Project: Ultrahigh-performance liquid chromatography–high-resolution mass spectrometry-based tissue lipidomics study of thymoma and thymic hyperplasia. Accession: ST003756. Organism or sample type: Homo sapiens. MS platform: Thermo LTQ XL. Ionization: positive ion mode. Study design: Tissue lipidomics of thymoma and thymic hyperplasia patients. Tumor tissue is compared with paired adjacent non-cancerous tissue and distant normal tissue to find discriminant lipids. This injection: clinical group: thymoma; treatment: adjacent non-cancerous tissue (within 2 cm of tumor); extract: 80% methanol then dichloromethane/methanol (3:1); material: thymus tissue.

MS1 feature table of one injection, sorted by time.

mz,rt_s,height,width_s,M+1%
790.623,569,1.7e4,15,-
692.520,569,1.4e4,17,-
790.173,569,1.2e4,10,-
788.841,569,1.2e4,14,162
788.914,569,1.1e4,15,-
787.143,569,9.6e3,15,148
785.642,569,9.1e3,18,80
196.837,569,6.9e3,17,-
196.677,569,6.3e3,23,-
256.175,569,6.2e3,15,-
784.606,569,6.2e3,15,-
787.650,570,6.1e4,23,-
798.088,570,2.1e4,15,30
786.357,570,2.0e4,15,77
786.256,570,2.0e4,12,62
787.879,570,1.5e4,11,-
786.940,570,1.5e4,13,85
787.020,570,1.5e4,15,79
787.243,570,1.1e4,15,-
787.859,570,1.1e4,18,63
786.093,570,1.0e4,15,-
786.063,570,1.0e4,15,207
788.056,570,9.6e3,12,104
789.639,570,9.5e3,20,-
785.962,570,9.3e3,10,-
780.607,570,8.5e3,15,-
198.657,570,7.9e3,26,-
788.764,570,7.5e3,14,140
196.755,571,2.8e4,7,-
786.279,571,2.4e4,5,139
786.339,571,2.2e4,19,90
196.903,571,2.0e4,23,-
786.950,571,1.9e4,7,-
786.246,571,1.9e4,14,49
786.171,571,1.7e4,15,59
785.604,571,1.6e4,16,57
786.222,571,1.6e4,8,-
786.963,571,1.4e4,8,101
786.196,571,1.3e4,17,58
821.578,571,1.2e4,13,70
787.043,571,1.2e4,10,92
198.655,571,1.2e4,13,-
787.086,571,1.1e4,8,-
786.130,571,1.1e4,14,-
787.282,571,1.0e4,14,139
788.086,571,9.9e3,11,-
1190.388,571,9.9e3,14,137
785.948,571,9.5e3,14,-
788.959,571,9.0e3,8,73
789.192,571,7.0e3,8,-
788.282,571,6.7e3,9,-
786.697,572,6.1e4,15,44
842.577,572,2.3e4,20,-
786.372,572,2.2e4,18,80
786.155,572,1.7e4,9,-
786.205,572,1.7e4,13,-
787.846,572,1.4e4,11,-
786.188,572,1.3e4,18,-
786.180,572,1.3e4,19,-
787.003,572,1.2e4,13,80
786.098,572,1.2e4,16,-
874.571,572,1.2e4,20,-
787.936,572,1.1e4,8,-
787.909,572,1.0e4,17,67
780.235,572,9.8e3,16,-
793.046,572,9.4e3,15,-
792.666,572,9.3e3,13,-
805.567,572,8.8e3,13,86
785.990,572,8.8e3,18,-
789.328,572,8.5e3,9,-
785.980,572,8.1e3,9,-
789.117,572,7.9e3,15,-
785.821,572,6.7e3,8,-
786.496,573,7.0e4,14,49
788.648,573,2.4e4,15,-
786.316,573,2.2e4,18,80
786.238,573,1.4e4,20,-
198.649,573,1.4e4,23,-
787.439,573,1.4e4,9,150
794.599,573,1.3e4,6,-
787.824,573,1.3e4,16,-
788.971,573,1.2e4,15,-
787.035,573,1.2e4,13,98
786.035,573,9.2e3,13,-
788.729,573,8.2e3,19,93
809.581,574,4.9e4,21,-
786.471,574,4.3e4,15,42
789.627,574,2.7e4,17,-
786.787,574,2.2e4,20,-
786.854,574,1.7e4,12,-
786.982,574,1.5e4,6,122
798.590,574,1.4e4,16,-
786.213,574,1.4e4,18,-
787.093,574,1.2e4,5,-
787.991,574,1.2e4,12,65
789.393,574,1.0e4,13,-
788.889,574,1.0e4,14,76
787.227,574,9.3e3,9,-
791.609,574,6.5e3,21,-
786.748,575,3.5e4,17,62
786.919,575,2.3e4,15,63
198.651,575,1.7e4,15,-
786.139,575,1.2e4,19,-
786.054,575,1.1e4,16,203
786.158,575,1.0e4,6,-
785.956,575,8.4e3,11,-
789.813,575,8.1e3,13,-
787.959,575,7.8e3,7,-
788.075,575,7.4e3,5,-
789.099,575,7.4e3,10,-
789.128,575,7.3e3,6,-
786.447,575,3.9e4,15,44
786.765,575,3.4e4,16,-
196.759,575,2.7e4,9,-
786.163,575,1.2e4,5,-
750.586,575,8.1e3,15,-
759.572,575,6.2e3,19,-
786.364,576,2.1e4,18,-
786.321,576,1.8e4,13,-
824.613,576,1.2e4,25,61
787.050,576,1.1e4,5,-
788.213,576,7.0e3,18,-
789.048,576,6.7e3,5,-
789.068,576,6.6e3,8,-
786.668,577,6.7e4,7,61
786.545,577,6.4e4,5,-
786.906,577,1.7e4,20,86
787.489,577,1.4e4,10,-
788.849,577,9.7e3,8,-
787.846,577,9.6e3,8,-
789.414,577,6.3e3,18,-
787.681,579,1.6e4,8,-
786.296,579,1.1e4,5,-
196.753,580,2.2e4,5,-
768.672,580,9.9e3,13,-
564.544,581,6.5e4,19,35
794.584,581,1.8e4,12,-
768.617,581,1.6e4,10,52
794.600,581,8.7e3,6,-
768.659,581,7.9e3,11,-
659.541,581,7.9e3,11,-
768.440,581,7.5e3,9,-
768.519,582,3.6e4,15,51
768.594,582,3.3e4,6,46
745.620,582,2.0e4,17,47
768.487,582,1.7e4,9,-
769.511,582,8.3e3,11,-
718.507,582,7.7e3,7,-
196.755,583,2.0e4,5,-
192.141,583,1.0e4,16,-
786.830,583,8.9e3,8,-
681.481,583,8.5e3,42,-
769.535,584,2.7e4,14,-
787.649,584,2.0e4,12,-
769.588,584,1.7e4,13,-
660.554,584,1.6e4,12,45
658.539,584,1.5e4,9,-
728.601,584,1.1e4,14,-
752.558,584,1.0e4,22,60
592.566,584,8.1e3,17,-
122.125,584,8.0e3,32,-
628.514,584,7.9e3,16,-
813.599,584,6.9e3,9,-
577.483,584,6.8e3,13,-
966.013,584,6.6e3,7,-
759.609,585,2.9e4,14,-
540.533,585,1.6e4,12,41
856.524,585,9.2e3,13,-
746.576,585,7.3e3,10,-
769.602,585,7.0e3,13,-
820.617,585,3.2e4,14,55
884.519,585,1.5e4,16,50
768.628,585,1.5e4,13,-
768.604,585,1.5e4,13,41
768.645,585,1.2e4,10,-
768.477,585,1.2e4,8,-
796.636,585,1.0e4,13,-
768.450,585,1.0e4,11,-
768.471,585,9.4e3,12,-
789.544,586,1.3e4,39,-
684.554,586,8.2e3,16,-
758.605,587,6.8e4,15,-
790.531,587,2.2e4,16,51
798.623,587,2.0e4,15,-
627.510,587,1.2e4,12,-
772.564,587,9.8e3,13,-
768.618,587,8.1e3,10,74
688.585,588,8.7e3,15,-
590.560,589,5.1e4,16,30
635.618,590,5.6e4,19,32
609.602,590,3.5e4,31,-
680.478,590,1.6e4,31,-
882.603,590,1.6e4,16,47
787.568,590,1.6e4,7,-
760.608,590,8.1e3,13,-
530.321,590,7.2e3,13,-
682.361,590,7.0e3,5,-
827.632,591,1.2e4,16,-
794.586,591,9.5e3,6,-
712.585,591,8.0e3,14,45
662.569,591,7.1e3,19,64
784.583,592,4.7e4,13,35
822.634,592,3.8e4,18,66
610.605,593,1.2e4,34,-
826.628,595,2.5e4,16,-
708.510,595,2.2e4,23,-
115.122,596,1.7e4,23,-
324.216,597,1.4e4,15,16
772.583,597,1.0e4,14,-
145.169,598,6.3e4,22,3
436.341,598,4.9e4,15,20
709.512,598,1.2e4,21,23
660.637,598,7.1e3,114,-
104.106,599,1.8e4,19,-
786.578,600,1.2e4,9,-
718.572,603,1.2e4,19,-
689.202,606,8.8e3,10,-
522.595,607,7.4e3,19,-
770.568,608,6.4e4,14,-
812.545,609,1.5e4,19,55
196.758,609,1.2e4,10,-
744.620,609,1.1e4,16,-
605.520,609,7.8e3,32,-
712.233,610,2.8e4,17,52
812.572,610,2.7e4,13,44
877.545,610,1.3e4,28,-
794.597,610,9.4e3,9,-
832.523,610,7.5e3,17,-
813.539,610,7.4e3,41,-
816.571,611,4.1e4,51,-
744.521,611,2.9e4,14,43
839.632,611,2.9e4,20,25
771.571,611,2.6e4,17,23
813.643,611,1.6e4,13,-
790.601,611,1.2e4,20,-
790.525,611,1.1e4,22,-
198.652,611,9.5e3,14,-
835.664,611,7.8e3,6,40
744.481,611,7.3e3,8,-
685.222,611,7.1e3,13,-
791.587,611,7.1e3,27,-
834.594,612,1.5e4,14,-
744.501,612,1.2e4,14,67
744.637,612,9.4e3,15,-
203.156,612,8.4e3,14,-
792.583,612,7.7e3,10,-
196.761,613,1.6e4,13,-
835.613,613,1.2e4,33,-
603.511,613,1.0e4,25,-
385.349,613,9.4e3,60,-
684.182,613,7.9e3,14,-
745.509,613,6.9e3,14,-
603.530,613,6.3e3,11,-
838.629,614,6.1e4,23,-
766.533,614,2.8e4,17,40
785.651,614,1.6e4,12,-
812.699,614,9.6e3,13,-
186.141,614,8.2e3,15,-
689.193,614,8.2e3,15,-
878.549,614,6.9e3,22,-
812.517,614,6.4e3,13,-
603.500,615,1.9e4,7,39
604.512,615,9.6e3,9,-
198.656,615,7.5e3,17,-
744.586,616,3.2e4,16,46
812.650,616,3.0e4,9,-
782.567,616,1.1e4,16,50
813.577,616,1.1e4,9,-
860.519,617,1.5e4,17,41
790.592,617,1.5e4,21,40
603.493,617,1.4e4,12,52
790.521,617,1.0e4,20,56
797.650,619,2.7e4,16,-
605.502,619,1.0e4,5,-
138.055,620,7.5e3,13,-
198.654,621,6.9e3,14,-
798.653,622,1.5e4,14,-
196.763,622,1.2e4,10,-
824.613,623,3.5e4,15,50
817.574,623,1.8e4,49,-
803.633,628,5.1e4,15,24
746.634,628,1.9e4,18,51
714.601,628,1.3e4,15,46
829.676,628,1.3e4,17,56
747.573,628,7.3e3,12,-
771.635,629,2.6e4,18,-
746.584,629,1.6e4,26,-
778.572,629,1.1e4,17,-
768.584,629,8.3e3,19,-
550.626,629,6.7e3,42,-
746.642,630,1.4e4,20,-
812.537,630,1.3e4,46,-
723.598,631,1.4e4,15,-
746.573,632,2.6e4,12,27
746.654,633,8.1e3,14,-
662.570,634,1.5e4,16,-
747.643,634,7.0e3,17,-
196.761,635,9.7e3,8,-
747.586,635,7.0e3,24,-
634.538,636,1.4e4,17,42
754.572,637,7.3e4,14,34
822.634,637,3.8e4,20,54
663.573,638,7.8e3,12,-
702.541,639,9.9e3,13,52
804.571,639,7.6e3,36,-
746.669,639,6.5e3,10,-
734.568,640,5.5e4,18,38
660.554,640,4.5e4,14,-
688.585,640,4.2e4,15,41
780.587,640,1.2e4,17,41
503.294,640,8.3e3,12,-
612.554,642,3.8e4,16,-
799.627,642,6.9e3,15,-
502.291,643,3.6e4,14,-
480.306,643,1.5e4,18,26
584.523,645,2.2e4,16,29
661.557,645,1.5e4,15,18
613.557,645,1.4e4,16,21
516.423,645,1.3e4,86,-
686.569,646,1.2e4,15,-
714.601,648,1.6e4,14,-
544.454,648,9.3e3,83,-
196.758,648,9.1e3,16,-
114.091,648,6.4e3,67,-
174.160,649,7.8e4,71,-
524.538,649,1.9e4,10,23
198.655,649,6.5e3,6,-
746.585,650,6.8e3,10,-
123.055,653,5.4e4,98,4
214.089,653,9.7e3,59,-
752.556,654,2.1e4,28,-
145.169,655,7.0e4,13,-
117.138,655,5.1e4,41,-
848.649,656,1.5e4,18,52
141.113,656,1.4e4,55,-
460.267,656,7.4e3,77,-
177.033,657,8.7e4,105,-
429.404,657,8.3e4,81,16
130.158,657,2.8e4,79,-
753.559,657,8.9e3,28,19
113.070,657,7.0e3,29,-
195.122,658,1.5e4,84,-
196.759,658,7.2e3,7,-
436.341,660,6.1e4,79,-
103.122,660,3.6e4,84,-
151.096,660,1.1e4,24,-
126.054,662,1.2e4,60,-
622.610,662,6.7e3,19,-
111.091,663,2.0e4,76,-
841.637,663,9.7e3,17,16
623.616,663,7.1e3,19,-
595.612,665,5.7e4,14,31
115.122,665,2.2e4,79,-
798.634,666,3.6e4,20,48
324.216,666,2.1e4,64,-
221.060,666,1.2e4,71,-
437.344,666,1.2e4,78,-
150.112,666,6.5e3,61,-
732.551,667,2.2e4,16,42
782.565,669,1.2e4,18,41
762.599,669,8.6e3,17,-
100.111,670,1.9e4,63,-
772.589,670,7.6e3,26,47
772.657,671,6.3e3,10,-
772.581,672,9.1e3,6,-
531.348,674,6.4e3,40,-
728.556,675,2.7e4,32,44
615.493,676,3.1e4,15,44
631.467,676,1.3e4,16,-
478.291,677,5.9e4,15,15
167.012,677,1.0e4,73,-
104.106,678,2.5e4,60,-
123.055,682,5.5e4,37,4
151.061,684,7.4e3,47,-
705.559,685,7.9e3,22,-
104.070,686,3.0e4,131,-
530.345,686,1.6e4,70,-
657.483,686,1.4e4,15,38
641.509,687,3.0e4,16,32
704.556,688,2.2e4,20,-
780.587,688,1.6e4,17,-
824.649,690,1.3e4,21,66
754.573,692,5.3e4,16,40
196.765,692,6.9e3,13,-
638.558,693,2.2e4,12,-
781.590,693,7.0e3,16,31
529.507,695,7.1e3,15,44
762.567,697,1.9e4,17,47
759.584,697,6.4e3,10,-
784.580,698,1.1e4,14,-
758.568,699,9.8e3,28,-
763.627,699,9.7e3,22,-
566.549,700,2.4e4,16,35
762.634,701,3.2e4,11,28
759.613,701,1.7e4,15,-
611.606,701,7.7e3,13,42
759.664,702,1.4e4,12,55
759.570,702,6.6e3,7,-
759.603,703,1.3e4,19,47
789.660,703,1.3e4,6,-
